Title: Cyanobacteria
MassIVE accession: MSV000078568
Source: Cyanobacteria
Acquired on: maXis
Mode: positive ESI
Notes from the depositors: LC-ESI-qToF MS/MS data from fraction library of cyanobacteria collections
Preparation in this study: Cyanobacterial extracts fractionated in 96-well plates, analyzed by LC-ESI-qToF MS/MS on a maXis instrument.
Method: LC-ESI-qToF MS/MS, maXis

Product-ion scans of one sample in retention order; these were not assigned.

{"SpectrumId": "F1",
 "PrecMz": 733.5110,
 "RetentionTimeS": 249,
 "x": [376.244, 377.248, 378.260, 379.263, 380.263, 392.248],
 "int": [27, 12, 100, 31, 4, 3]}

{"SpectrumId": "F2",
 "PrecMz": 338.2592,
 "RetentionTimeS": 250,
 "x": [105.070, 111.892, 112.112, 140.106, 143.071, 158.116, 163.147, 181.158, 182.078, 210.071, 212.200, 226.145, 254.177, 268.191],
 "int": [7, 5, 16, 35, 6, 100, 12, 24, 8, 8, 11, 5, 7, 6]}

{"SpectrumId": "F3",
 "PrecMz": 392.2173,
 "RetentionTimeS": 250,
 "x": [99.023, 107.048, 119.085, 159.087, 183.056, 217.111, 239.160, 262.178, 286.145, 333.155, 374.301, 376.231, 390.216, 390.246],
 "int": [60, 63, 61, 58, 100, 61, 72, 77, 100, 73, 60, 83, 83, 63]}

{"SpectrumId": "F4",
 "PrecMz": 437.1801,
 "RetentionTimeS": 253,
 "x": [157.033, 168.047, 231.159, 238.040, 241.065, 248.871, 252.802, 293.215, 301.184, 316.063, 355.198, 394.232, 412.658, 435.283],
 "int": [97, 82, 82, 72, 67, 100, 93, 82, 69, 84, 74, 74, 77, 95]}

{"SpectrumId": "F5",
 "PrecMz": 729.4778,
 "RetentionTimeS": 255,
 "x": [233.121, 234.181, 245.058, 363.244, 374.243, 376.247, 377.250, 378.264, 392.137, 429.162, 437.205, 625.995, 638.310, 727.469],
 "int": [7, 16, 7, 8, 7, 100, 31, 16, 9, 7, 13, 7, 8, 9]}

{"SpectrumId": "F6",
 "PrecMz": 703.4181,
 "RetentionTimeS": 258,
 "x": [133.100, 220.938, 350.204, 362.230, 363.215, 364.214, 365.222, 381.218, 385.235, 437.188, 522.346, 577.091, 611.165, 644.395],
 "int": [4, 5, 4, 13, 100, 22, 8, 6, 4, 5, 4, 5, 4, 5]}

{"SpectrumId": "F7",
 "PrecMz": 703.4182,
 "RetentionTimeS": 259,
 "x": [131.043, 362.228, 363.214, 364.218, 365.216, 376.246, 381.224],
 "int": [3, 5, 100, 30, 7, 4, 11]}

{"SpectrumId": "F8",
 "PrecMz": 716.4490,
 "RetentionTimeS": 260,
 "x": [136.978, 234.178, 362.296, 373.171, 374.227, 376.245, 377.245, 378.261, 379.189, 380.197, 381.218, 424.934, 437.193, 457.195],
 "int": [6, 11, 5, 6, 16, 100, 28, 9, 16, 7, 5, 5, 8, 6]}

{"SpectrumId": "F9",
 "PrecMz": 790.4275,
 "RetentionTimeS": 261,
 "x": [220.896, 273.149, 374.234, 376.244, 377.249, 378.220, 437.192, 438.193, 439.193, 444.269, 453.167, 454.177, 576.236, 581.201],
 "int": [5, 5, 6, 37, 11, 5, 100, 20, 10, 5, 8, 5, 5, 4]}

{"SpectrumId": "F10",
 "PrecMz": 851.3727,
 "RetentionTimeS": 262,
 "x": [101.002, 192.937, 312.105, 343.008, 408.239, 425.222, 437.194, 438.199, 439.189, 439.220, 597.776, 600.256, 608.344, 612.223],
 "int": [6, 7, 6, 6, 5, 5, 100, 25, 11, 6, 5, 5, 6, 8]}

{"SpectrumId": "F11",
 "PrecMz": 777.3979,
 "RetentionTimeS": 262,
 "x": [232.050, 286.078, 309.139, 362.231, 376.234, 415.246, 437.192, 438.198, 439.191, 453.169, 489.151, 570.992, 633.889, 679.428],
 "int": [5, 5, 5, 17, 6, 5, 100, 28, 7, 6, 6, 6, 7, 7]}

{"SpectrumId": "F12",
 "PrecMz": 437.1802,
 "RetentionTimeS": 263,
 "x": [143.111, 241.077, 268.097, 271.172, 284.938, 303.116, 312.939, 323.845, 356.918, 366.171, 379.180, 423.995, 434.394, 435.318],
 "int": [76, 73, 69, 76, 90, 100, 66, 70, 66, 67, 73, 66, 64, 64]}

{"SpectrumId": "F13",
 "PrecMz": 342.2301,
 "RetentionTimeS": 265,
 "x": [97.100, 110.063, 125.097, 136.085, 143.073, 149.089, 163.148, 181.154, 212.197, 230.962, 233.085, 263.909, 331.258, 340.248],
 "int": [43, 40, 41, 37, 76, 48, 51, 84, 100, 44, 35, 37, 42, 58]}

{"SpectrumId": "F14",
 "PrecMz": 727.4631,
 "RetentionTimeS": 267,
 "x": [154.095, 196.057, 234.183, 350.385, 371.134, 374.229, 375.234, 376.245, 377.250, 378.196, 408.275, 603.144, 635.085, 669.275],
 "int": [7, 8, 45, 8, 10, 61, 12, 100, 39, 7, 10, 7, 7, 7]}

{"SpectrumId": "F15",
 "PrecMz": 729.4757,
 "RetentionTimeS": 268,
 "x": [147.086, 234.190, 306.013, 371.138, 374.228, 376.246, 377.246, 378.180, 378.253, 379.210, 380.201, 391.170, 413.187, 695.783],
 "int": [7, 8, 7, 9, 26, 100, 34, 8, 18, 17, 9, 7, 9, 7]}

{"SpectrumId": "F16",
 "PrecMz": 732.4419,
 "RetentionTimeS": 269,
 "x": [166.050, 265.142, 361.201, 376.245, 377.245, 378.251, 379.206, 380.200, 381.225, 447.917, 473.266, 488.863, 567.818, 697.342],
 "int": [5, 7, 6, 100, 39, 8, 42, 8, 9, 5, 6, 5, 6, 6]}

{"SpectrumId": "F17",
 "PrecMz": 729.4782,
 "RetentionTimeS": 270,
 "x": [208.968, 234.188, 314.239, 343.180, 370.873, 374.226, 376.244, 377.167, 377.248, 378.251, 379.204, 379.270, 380.252, 462.195],
 "int": [3, 4, 3, 4, 4, 8, 100, 4, 20, 6, 11, 4, 3, 4]}

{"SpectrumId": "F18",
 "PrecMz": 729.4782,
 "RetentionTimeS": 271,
 "x": [234.183, 277.127, 374.240, 376.178, 376.245, 377.248, 378.249, 379.210, 520.358],
 "int": [11, 3, 4, 3, 100, 25, 8, 9, 3]}

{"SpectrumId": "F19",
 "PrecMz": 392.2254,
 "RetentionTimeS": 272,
 "x": [143.002, 149.045, 214.206, 233.909, 234.174, 262.888, 284.135, 303.115, 342.189, 346.229, 347.183, 374.217, 376.242, 390.256],
 "int": [57, 57, 69, 61, 59, 58, 58, 100, 57, 78, 84, 74, 78, 80]}

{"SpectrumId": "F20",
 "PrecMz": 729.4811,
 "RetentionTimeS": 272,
 "x": [234.181, 376.245, 377.250, 378.251],
 "int": [6, 100, 29, 10]}

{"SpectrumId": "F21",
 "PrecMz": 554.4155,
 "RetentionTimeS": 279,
 "x": [224.126, 255.150, 291.068, 304.104, 308.221, 342.384, 343.237, 344.243, 376.228, 377.240, 391.183, 441.215, 450.190, 552.247],
 "int": [28, 30, 38, 30, 30, 30, 100, 82, 30, 27, 28, 36, 30, 30]}

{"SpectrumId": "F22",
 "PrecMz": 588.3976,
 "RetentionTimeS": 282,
 "x": [112.111, 170.069, 228.991, 293.109, 309.046, 363.202, 376.240, 377.159, 377.222, 380.231, 567.264, 572.767, 586.288, 586.454],
 "int": [23, 25, 25, 22, 23, 25, 29, 22, 100, 24, 22, 24, 25, 30]}

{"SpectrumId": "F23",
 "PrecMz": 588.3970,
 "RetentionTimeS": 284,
 "x": [105.069, 182.121, 191.051, 209.058, 213.124, 259.034, 273.157, 297.073, 377.222, 378.221, 379.224, 461.264, 525.234, 586.460],
 "int": [11, 10, 12, 11, 10, 11, 15, 11, 100, 39, 13, 12, 11, 11]}

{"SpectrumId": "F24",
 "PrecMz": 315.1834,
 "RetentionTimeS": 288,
 "x": [100.062, 107.049, 162.007, 167.103, 187.044, 198.955, 234.143, 250.047, 271.215, 282.146, 297.184, 313.175, 313.210, 313.252],
 "int": [35, 26, 27, 28, 32, 26, 32, 27, 31, 28, 100, 84, 28, 27]}

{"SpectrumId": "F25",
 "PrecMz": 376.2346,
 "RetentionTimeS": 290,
 "x": [115.111, 188.146, 220.946, 234.184, 235.183, 263.122, 302.202, 308.938, 309.260, 323.201, 331.155, 359.228, 374.200, 374.228],
 "int": [28, 30, 31, 66, 38, 31, 27, 29, 36, 28, 35, 30, 32, 100]}

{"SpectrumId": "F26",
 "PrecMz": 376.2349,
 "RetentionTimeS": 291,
 "x": [143.066, 156.104, 158.972, 161.062, 173.066, 181.160, 191.076, 234.184, 235.189, 253.090, 285.146, 355.271, 356.264, 374.234],
 "int": [30, 34, 34, 32, 30, 32, 30, 100, 30, 39, 32, 42, 44, 85]}

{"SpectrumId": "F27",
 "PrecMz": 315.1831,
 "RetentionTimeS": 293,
 "x": [123.099, 131.082, 135.052, 143.083, 157.100, 161.959, 224.138, 234.116, 239.143, 268.162, 297.182, 298.185, 313.181, 313.242],
 "int": [16, 18, 16, 20, 16, 19, 17, 22, 20, 20, 100, 22, 35, 16]}

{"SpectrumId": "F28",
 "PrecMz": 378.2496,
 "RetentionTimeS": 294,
 "x": [234.183, 235.182, 376.246],
 "int": [22, 3, 100]}

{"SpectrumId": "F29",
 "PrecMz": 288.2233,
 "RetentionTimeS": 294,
 "x": [109.099, 117.070, 131.088, 143.083, 173.131, 175.149, 177.153, 192.147, 193.127, 221.802, 240.947, 267.139, 273.181, 274.179],
 "int": [19, 100, 30, 34, 43, 42, 25, 20, 25, 20, 22, 23, 20, 22]}

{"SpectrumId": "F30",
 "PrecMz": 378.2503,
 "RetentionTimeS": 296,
 "x": [116.059, 167.065, 184.135, 189.091, 234.183, 235.187, 266.206, 294.351, 317.224, 354.260, 359.221, 376.246],
 "int": [3, 6, 3, 3, 24, 9, 3, 3, 3, 3, 5, 100]}

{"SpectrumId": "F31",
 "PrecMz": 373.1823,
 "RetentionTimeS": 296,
 "x": [115.073, 142.120, 143.082, 160.050, 174.117, 192.102, 196.068, 212.197, 225.072, 229.079, 280.177, 336.257, 354.262, 355.262],
 "int": [38, 45, 38, 47, 35, 37, 36, 100, 46, 39, 35, 36, 69, 37]}

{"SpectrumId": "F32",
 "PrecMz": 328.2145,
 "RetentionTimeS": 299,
 "x": [121.107, 137.059, 161.096, 163.111, 203.103, 243.100, 244.146, 249.186, 277.179, 278.183, 279.195, 283.964, 285.144, 304.066],
 "int": [7, 20, 7, 9, 18, 8, 27, 8, 100, 19, 10, 6, 17, 7]}

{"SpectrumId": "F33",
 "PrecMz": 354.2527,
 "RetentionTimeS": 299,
 "x": [96.084, 107.083, 138.131, 156.100, 156.136, 158.116, 160.158, 174.112, 196.068, 212.202, 238.931, 246.150, 336.255, 338.269],
 "int": [20, 18, 21, 87, 23, 28, 22, 43, 19, 100, 19, 21, 22, 21]}

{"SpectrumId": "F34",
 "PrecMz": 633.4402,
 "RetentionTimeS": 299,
 "x": [211.065, 266.931, 271.028, 277.110, 297.093, 314.179, 328.224, 329.225, 335.135, 365.124, 391.160, 448.739, 461.943, 631.333],
 "int": [6, 7, 6, 6, 8, 6, 100, 40, 8, 7, 6, 8, 7, 6]}

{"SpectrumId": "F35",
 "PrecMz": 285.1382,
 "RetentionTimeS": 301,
 "x": [91.052, 117.070, 119.065, 131.083, 145.121, 151.113, 155.100, 169.031, 173.132, 180.010, 252.081, 266.288, 269.774, 283.277],
 "int": [22, 88, 22, 36, 25, 23, 21, 21, 100, 20, 22, 24, 24, 23]}

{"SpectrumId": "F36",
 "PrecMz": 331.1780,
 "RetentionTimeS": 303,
 "x": [121.024, 134.071, 178.096, 203.104, 204.109, 207.097, 243.142, 244.144, 245.145, 285.144, 286.153, 328.229, 329.174, 329.231],
 "int": [7, 7, 7, 66, 8, 8, 8, 100, 22, 48, 11, 15, 9, 18]}

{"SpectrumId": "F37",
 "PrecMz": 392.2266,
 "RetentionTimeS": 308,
 "x": [139.043, 234.190, 262.172, 288.187, 324.250, 327.823, 334.198, 335.207, 339.188, 345.116, 347.151, 375.236, 376.247, 390.261],
 "int": [44, 38, 32, 28, 33, 24, 100, 45, 26, 36, 36, 55, 38, 38]}

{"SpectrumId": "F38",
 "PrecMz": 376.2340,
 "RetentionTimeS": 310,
 "x": [109.051, 165.059, 185.130, 233.143, 234.188, 236.920, 249.179, 300.133, 325.908, 329.130, 337.179, 355.186, 374.189, 374.228],
 "int": [13, 11, 11, 11, 39, 13, 12, 12, 14, 16, 13, 12, 20, 100]}

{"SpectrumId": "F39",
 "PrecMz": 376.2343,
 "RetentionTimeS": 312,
 "x": [165.085, 189.007, 194.997, 200.987, 209.043, 218.195, 229.079, 229.154, 234.183, 259.254, 262.188, 298.315, 352.434, 374.229],
 "int": [16, 16, 17, 16, 17, 16, 16, 16, 47, 15, 21, 19, 17, 100]}

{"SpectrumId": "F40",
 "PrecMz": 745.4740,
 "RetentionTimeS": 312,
 "x": [158.114, 192.100, 346.222, 374.232, 375.228, 376.246, 377.248, 378.252, 379.269, 392.240, 393.242, 394.260, 555.123, 564.655],
 "int": [5, 7, 8, 15, 7, 100, 13, 9, 6, 44, 5, 9, 6, 7]}

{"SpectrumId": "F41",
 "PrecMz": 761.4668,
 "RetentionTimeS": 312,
 "x": [150.095, 181.121, 226.957, 304.150, 334.196, 335.203, 375.249, 376.247, 392.240, 393.245, 394.245, 463.742, 608.205, 757.333],
 "int": [8, 9, 7, 7, 19, 7, 8, 10, 100, 31, 7, 6, 8, 7]}

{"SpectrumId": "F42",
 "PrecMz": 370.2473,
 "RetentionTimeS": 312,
 "x": [100.074, 109.101, 114.096, 128.106, 142.124, 156.137, 172.096, 195.063, 201.128, 212.202, 213.198, 213.218, 285.232, 354.268],
 "int": [9, 11, 9, 16, 12, 12, 13, 9, 9, 100, 13, 10, 9, 22]}

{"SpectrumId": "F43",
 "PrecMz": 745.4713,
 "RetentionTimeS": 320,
 "x": [187.036, 228.079, 235.183, 249.090, 263.094, 268.132, 335.159, 376.245, 377.251, 378.244, 381.228, 392.236, 393.243, 394.246],
 "int": [8, 8, 8, 9, 8, 10, 10, 100, 12, 8, 8, 51, 14, 14]}

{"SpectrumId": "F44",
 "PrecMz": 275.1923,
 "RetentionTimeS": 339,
 "x": [91.054, 107.086, 109.099, 117.073, 121.101, 129.067, 133.104, 135.116, 143.082, 145.098, 147.115, 159.118, 186.135, 241.198],
 "int": [69, 60, 41, 56, 98, 55, 44, 96, 51, 73, 96, 100, 41, 40]}

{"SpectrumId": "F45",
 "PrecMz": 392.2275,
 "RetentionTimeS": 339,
 "x": [149.026, 150.089, 153.054, 194.185, 211.062, 235.128, 291.130, 310.209, 328.167, 346.235, 347.051, 347.241, 351.217, 390.248],
 "int": [48, 55, 60, 75, 46, 96, 45, 53, 46, 100, 44, 82, 70, 69]}

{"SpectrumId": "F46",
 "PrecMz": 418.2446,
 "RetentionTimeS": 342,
 "x": [148.073, 168.044, 207.103, 247.131, 251.052, 258.134, 265.006, 275.195, 296.253, 309.200, 321.171, 329.146, 331.156, 349.168],
 "int": [45, 46, 92, 54, 45, 47, 45, 48, 47, 49, 46, 81, 100, 75]}

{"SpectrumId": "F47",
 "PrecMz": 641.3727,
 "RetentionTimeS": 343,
 "x": [207.099, 208.100, 229.082, 247.130, 248.130, 259.165, 287.161, 315.193, 316.201, 333.203, 334.207, 346.236, 355.187, 376.240],
 "int": [32, 5, 3, 7, 3, 4, 14, 14, 5, 100, 16, 6, 5, 4]}

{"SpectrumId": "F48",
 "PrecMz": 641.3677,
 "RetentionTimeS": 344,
 "x": [206.124, 207.100, 208.105, 229.079, 247.129, 287.163, 288.168, 315.192, 316.195, 333.204, 334.208, 355.190],
 "int": [6, 24, 4, 3, 11, 12, 4, 16, 3, 100, 12, 4]}

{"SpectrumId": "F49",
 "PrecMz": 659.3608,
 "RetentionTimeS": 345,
 "x": [71.911, 187.107, 220.993, 247.087, 258.780, 281.090, 322.167, 346.235, 347.243, 349.169, 367.182, 371.151, 376.241, 508.764],
 "int": [9, 9, 9, 9, 9, 9, 9, 100, 40, 9, 12, 16, 11, 12]}

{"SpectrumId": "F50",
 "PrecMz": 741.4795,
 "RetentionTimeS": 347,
 "x": [152.076, 153.054, 248.139, 301.140, 336.188, 344.239, 346.233, 347.237, 374.207, 418.255, 419.262, 421.260, 429.214, 722.493],
 "int": [5, 5, 6, 5, 6, 5, 30, 11, 5, 100, 11, 7, 5, 5]}

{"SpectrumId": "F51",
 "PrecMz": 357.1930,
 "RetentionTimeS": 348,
 "x": [61.019, 110.099, 137.062, 167.005, 181.095, 229.118, 270.157, 311.163, 312.167, 324.247, 328.206, 354.256, 355.189, 355.266],
 "int": [21, 23, 23, 21, 22, 42, 47, 100, 37, 28, 26, 31, 23, 80]}

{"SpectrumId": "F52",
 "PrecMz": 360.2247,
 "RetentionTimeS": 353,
 "x": [91.053, 100.030, 109.995, 119.052, 127.870, 128.064, 141.075, 163.055, 167.069, 179.089, 224.925, 226.129, 261.193, 358.234],
 "int": [16, 18, 16, 18, 16, 17, 17, 17, 18, 16, 19, 17, 21, 100]}

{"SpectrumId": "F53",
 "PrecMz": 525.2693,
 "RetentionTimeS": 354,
 "x": [95.053, 111.026, 119.082, 280.160, 382.224, 398.266, 423.209, 434.241, 435.256, 437.230, 495.275, 496.259, 507.268, 522.807],
 "int": [29, 26, 24, 26, 27, 42, 32, 36, 29, 100, 37, 26, 46, 31]}

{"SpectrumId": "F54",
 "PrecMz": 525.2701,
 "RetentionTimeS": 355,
 "x": [105.072, 161.992, 421.243, 435.261, 437.232, 448.263, 477.257, 492.243, 495.272, 496.275, 507.280, 508.273, 509.367, 523.250],
 "int": [33, 32, 34, 83, 36, 37, 45, 37, 100, 34, 71, 56, 37, 33]}

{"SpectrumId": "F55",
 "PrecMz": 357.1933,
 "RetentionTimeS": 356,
 "x": [109.101, 133.065, 140.051, 175.111, 189.090, 230.127, 247.132, 270.157, 271.131, 311.164, 312.161, 328.208, 355.184, 355.267],
 "int": [21, 18, 21, 21, 16, 100, 23, 21, 49, 16, 17, 18, 21, 38]}

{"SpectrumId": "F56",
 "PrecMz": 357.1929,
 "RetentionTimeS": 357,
 "x": [131.082, 133.062, 189.086, 190.095, 212.200, 230.128, 231.131, 247.128, 271.132, 272.134, 279.199, 339.192, 354.262, 355.268],
 "int": [19, 22, 33, 34, 36, 75, 22, 24, 100, 21, 38, 23, 30, 62]}

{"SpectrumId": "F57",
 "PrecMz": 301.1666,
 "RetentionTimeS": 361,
 "x": [93.070, 112.852, 147.083, 149.128, 169.123, 182.103, 187.120, 202.085, 227.150, 257.012, 283.207, 284.262, 285.169, 299.197],
 "int": [81, 69, 71, 64, 73, 67, 70, 67, 71, 77, 89, 70, 71, 100]}

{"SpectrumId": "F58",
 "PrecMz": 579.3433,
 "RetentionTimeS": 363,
 "x": [242.288, 279.191, 280.195, 301.175, 302.179, 313.174, 320.227, 320.256, 321.131, 321.179, 324.192, 351.165, 533.296, 562.334],
 "int": [22, 52, 30, 100, 46, 28, 29, 39, 24, 28, 21, 19, 19, 43]}

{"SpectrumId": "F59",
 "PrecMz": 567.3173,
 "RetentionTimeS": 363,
 "x": [179.069, 199.061, 225.077, 277.088, 279.105, 279.193, 280.200, 297.114, 298.118, 309.202, 329.140, 342.149, 535.301, 536.318],
 "int": [21, 15, 19, 17, 56, 100, 22, 42, 24, 31, 26, 15, 45, 15]}

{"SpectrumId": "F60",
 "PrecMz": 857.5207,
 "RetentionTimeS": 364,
 "x": [251.092, 295.157, 301.174, 302.177, 303.187, 313.166, 320.247, 331.160, 349.165, 551.365, 579.361, 581.372, 585.335, 605.368],
 "int": [7, 12, 100, 24, 7, 12, 6, 8, 5, 6, 16, 5, 6, 6]}

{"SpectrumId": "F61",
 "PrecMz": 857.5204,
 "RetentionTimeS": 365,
 "x": [216.077, 295.153, 296.139, 301.176, 302.179, 303.175, 309.149, 344.140, 398.270, 413.250, 551.361, 571.305, 582.371, 605.370],
 "int": [7, 15, 7, 100, 29, 10, 8, 7, 7, 8, 9, 8, 7, 8]}

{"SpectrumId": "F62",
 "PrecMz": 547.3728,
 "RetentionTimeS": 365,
 "x": [60.087, 105.069, 106.077, 165.166, 219.183, 243.161, 263.132, 281.148, 295.159, 313.169, 417.178, 528.342, 544.268, 544.375],
 "int": [28, 63, 22, 22, 29, 20, 100, 35, 80, 98, 24, 33, 25, 21]}

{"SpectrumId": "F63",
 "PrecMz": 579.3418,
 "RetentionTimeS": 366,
 "x": [127.037, 153.030, 161.134, 301.174, 302.176, 314.162, 320.259, 322.196, 323.219, 356.102, 360.264, 361.281, 453.258, 467.295],
 "int": [29, 25, 27, 100, 29, 28, 30, 27, 28, 30, 31, 32, 30, 41]}

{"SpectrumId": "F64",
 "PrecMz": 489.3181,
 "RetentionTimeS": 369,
 "x": [129.111, 142.123, 156.138, 157.144, 161.137, 212.201, 213.203, 242.116, 260.125, 278.135, 280.136, 379.144, 407.791, 450.042],
 "int": [16, 15, 15, 8, 9, 100, 25, 18, 25, 17, 9, 8, 9, 9]}

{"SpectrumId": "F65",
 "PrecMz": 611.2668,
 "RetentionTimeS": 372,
 "x": [189.089, 246.147, 301.173, 302.174, 313.158, 357.202, 465.228, 507.287, 523.226, 538.257, 551.262, 565.272, 567.292, 568.292],
 "int": [44, 49, 94, 48, 45, 100, 41, 50, 47, 99, 50, 58, 51, 50]}

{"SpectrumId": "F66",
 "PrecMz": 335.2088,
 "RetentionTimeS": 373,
 "x": [109.066, 133.104, 135.076, 158.122, 173.137, 206.127, 207.097, 207.132, 258.275, 287.165, 313.167, 317.212, 318.216, 333.208],
 "int": [9, 9, 19, 9, 9, 100, 21, 16, 14, 13, 9, 10, 9, 15]}

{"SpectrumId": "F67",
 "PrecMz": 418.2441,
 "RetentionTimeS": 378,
 "x": [164.114, 178.106, 185.024, 247.128, 271.313, 317.207, 333.322, 348.254, 359.243, 373.163, 374.179, 377.155, 384.277, 415.296],
 "int": [80, 88, 64, 61, 69, 100, 81, 65, 70, 95, 85, 84, 73, 61]}

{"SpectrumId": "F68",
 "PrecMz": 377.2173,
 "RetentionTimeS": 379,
 "x": [130.083, 185.011, 189.129, 194.125, 208.178, 249.116, 263.165, 275.193, 279.194, 297.177, 301.172, 331.185, 363.178, 369.200],
 "int": [50, 42, 48, 46, 48, 43, 50, 49, 100, 70, 77, 48, 60, 48]}

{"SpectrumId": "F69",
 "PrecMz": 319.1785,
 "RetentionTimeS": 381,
 "x": [107.007, 109.105, 117.069, 149.096, 171.117, 188.150, 189.088, 219.098, 219.136, 220.102, 283.202, 300.203, 301.219, 317.210],
 "int": [10, 15, 18, 16, 15, 11, 12, 58, 13, 12, 12, 14, 22, 100]}

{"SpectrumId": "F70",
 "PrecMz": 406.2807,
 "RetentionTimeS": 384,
 "x": [120.066, 195.077, 214.168, 247.087, 273.968, 274.703, 278.895, 337.251, 341.332, 362.860, 363.218, 403.166, 404.245, 404.326],
 "int": [94, 76, 88, 80, 90, 78, 82, 100, 80, 96, 92, 78, 94, 80]}

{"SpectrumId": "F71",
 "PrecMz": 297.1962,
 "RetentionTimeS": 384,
 "x": [105.071, 107.048, 123.085, 131.085, 145.100, 147.080, 149.095, 155.087, 163.112, 173.097, 191.105, 192.111, 209.117, 210.121],
 "int": [11, 13, 13, 26, 23, 17, 14, 13, 14, 17, 100, 16, 37, 12]}

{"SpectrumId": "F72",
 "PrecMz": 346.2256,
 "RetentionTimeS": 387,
 "x": [147.115, 217.167, 221.085, 226.165, 245.149, 247.072, 262.118, 272.179, 279.208, 282.932, 295.038, 330.238, 343.220, 344.231],
 "int": [41, 41, 41, 39, 39, 39, 39, 41, 43, 49, 41, 39, 41, 100]}

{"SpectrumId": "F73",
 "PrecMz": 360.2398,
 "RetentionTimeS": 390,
 "x": [135.049, 163.078, 193.084, 202.058, 219.136, 231.132, 232.144, 244.884, 250.245, 293.143, 298.178, 339.324, 358.231, 358.336],
 "int": [42, 49, 38, 42, 39, 40, 38, 44, 37, 69, 38, 52, 100, 42]}

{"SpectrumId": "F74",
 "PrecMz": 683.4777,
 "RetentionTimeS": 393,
 "x": [180.100, 343.264, 346.235, 349.666, 360.250, 361.253, 402.299, 443.508, 468.195, 469.195, 665.032, 680.125, 680.346, 681.355],
 "int": [4, 4, 23, 5, 100, 26, 5, 5, 9, 7, 5, 4, 23, 14]}

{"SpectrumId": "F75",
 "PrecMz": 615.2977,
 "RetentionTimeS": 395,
 "x": [163.108, 179.052, 277.178, 282.142, 311.124, 337.105, 360.250, 361.255, 361.299, 362.261, 554.123, 554.240, 583.913, 613.372],
 "int": [6, 5, 10, 6, 6, 6, 100, 34, 9, 5, 5, 6, 6, 5]}

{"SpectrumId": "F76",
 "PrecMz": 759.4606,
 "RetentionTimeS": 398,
 "x": [360.251, 361.256, 376.215, 377.222, 378.217, 394.225, 395.230, 418.246, 420.212, 421.242, 422.220, 422.708, 440.234, 441.237],
 "int": [31, 5, 100, 20, 8, 24, 5, 5, 9, 8, 21, 5, 12, 6]}

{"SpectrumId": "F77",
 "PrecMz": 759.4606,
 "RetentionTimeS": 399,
 "x": [123.046, 360.250, 361.257, 362.260, 376.214, 377.219, 378.221, 394.230, 420.206, 421.228, 421.302, 422.221, 440.228, 441.243],
 "int": [10, 52, 19, 12, 100, 30, 14, 50, 14, 12, 10, 58, 15, 13]}

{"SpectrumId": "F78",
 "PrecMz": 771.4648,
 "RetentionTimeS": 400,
 "x": [268.171, 289.136, 307.148, 308.168, 347.134, 360.250, 361.253, 362.254, 400.263, 432.251, 434.267, 435.274, 436.270, 579.407],
 "int": [11, 12, 13, 27, 11, 42, 26, 16, 11, 19, 100, 29, 13, 12]}

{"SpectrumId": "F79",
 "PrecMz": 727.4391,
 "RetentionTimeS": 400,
 "x": [107.088, 225.084, 269.801, 291.170, 316.084, 360.252, 388.292, 390.262, 392.272, 393.123, 393.274, 512.291, 521.327, 555.334],
 "int": [20, 29, 21, 21, 21, 100, 20, 55, 52, 26, 33, 20, 21, 23]}

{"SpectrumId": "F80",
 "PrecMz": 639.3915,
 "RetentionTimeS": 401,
 "x": [73.910, 165.127, 212.203, 299.169, 301.173, 303.155, 305.173, 360.251, 361.258, 362.257, 399.196, 474.294, 548.209, 635.226],
 "int": [9, 6, 8, 7, 19, 6, 10, 100, 19, 7, 6, 6, 7, 8]}

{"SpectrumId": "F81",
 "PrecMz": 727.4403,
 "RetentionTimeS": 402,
 "x": [171.050, 257.149, 281.147, 351.172, 360.250, 361.249, 390.268, 392.278, 393.316, 399.200, 447.243, 455.311, 623.253, 703.760],
 "int": [22, 36, 29, 22, 76, 45, 25, 100, 26, 24, 22, 24, 24, 25]}

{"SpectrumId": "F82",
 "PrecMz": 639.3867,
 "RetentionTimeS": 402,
 "x": [141.071, 209.109, 215.092, 291.174, 301.142, 301.170, 303.148, 357.372, 360.181, 360.250, 361.253, 362.254, 636.425, 637.410],
 "int": [5, 5, 7, 6, 5, 7, 6, 5, 5, 100, 44, 11, 5, 5]}

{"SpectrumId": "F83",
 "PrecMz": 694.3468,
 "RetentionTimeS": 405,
 "x": [360.252, 361.254, 482.215, 595.298],
 "int": [100, 15, 6, 3]}

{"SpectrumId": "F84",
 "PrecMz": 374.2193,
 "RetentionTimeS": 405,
 "x": [105.071, 137.141, 154.096, 164.081, 169.100, 182.053, 195.005, 207.108, 213.158, 323.279, 324.164, 347.152, 357.666, 366.711],
 "int": [100, 88, 73, 71, 79, 85, 79, 73, 77, 77, 75, 73, 79, 88]}

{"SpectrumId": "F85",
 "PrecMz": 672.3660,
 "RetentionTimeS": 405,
 "x": [197.116, 215.127, 228.103, 229.102, 345.169, 359.222, 360.249, 361.256, 392.277, 445.293, 460.227, 555.301, 573.318, 644.395],
 "int": [26, 16, 38, 11, 11, 18, 100, 21, 12, 32, 14, 17, 21, 12]}

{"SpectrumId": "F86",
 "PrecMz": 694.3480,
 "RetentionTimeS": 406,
 "x": [360.252, 361.254, 480.247, 482.216, 483.219, 577.287, 595.299, 596.306],
 "int": [100, 15, 5, 40, 14, 9, 13, 4]}

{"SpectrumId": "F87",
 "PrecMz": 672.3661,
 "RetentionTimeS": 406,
 "x": [125.095, 197.118, 215.126, 228.101, 229.105, 345.170, 359.212, 360.250, 361.253, 445.290, 446.291, 555.305, 556.307, 574.321],
 "int": [12, 37, 16, 100, 30, 22, 17, 24, 24, 51, 21, 13, 14, 14]}

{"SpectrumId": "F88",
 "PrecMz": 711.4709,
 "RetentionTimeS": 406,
 "x": [181.048, 230.944, 336.148, 348.243, 360.250, 361.252, 362.253, 371.167, 374.230, 375.235, 376.223],
 "int": [5, 3, 3, 3, 100, 14, 4, 3, 40, 5, 6]}

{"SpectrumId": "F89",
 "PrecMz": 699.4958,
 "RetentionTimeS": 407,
 "x": [360.251, 361.255, 362.256, 482.216, 483.219, 484.222, 695.370, 696.373, 697.373],
 "int": [100, 22, 4, 4, 4, 5, 23, 33, 10]}

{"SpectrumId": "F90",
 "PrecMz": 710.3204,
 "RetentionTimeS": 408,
 "x": [232.981, 319.045, 359.230, 360.251, 361.255, 371.164, 374.231, 375.232, 376.241, 388.173, 398.263, 419.192, 444.221, 680.448],
 "int": [4, 4, 4, 100, 30, 4, 41, 13, 4, 3, 4, 3, 3, 4]}

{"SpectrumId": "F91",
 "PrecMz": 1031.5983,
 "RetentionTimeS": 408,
 "x": [694.366, 695.369, 696.372],
 "int": [100, 52, 13]}
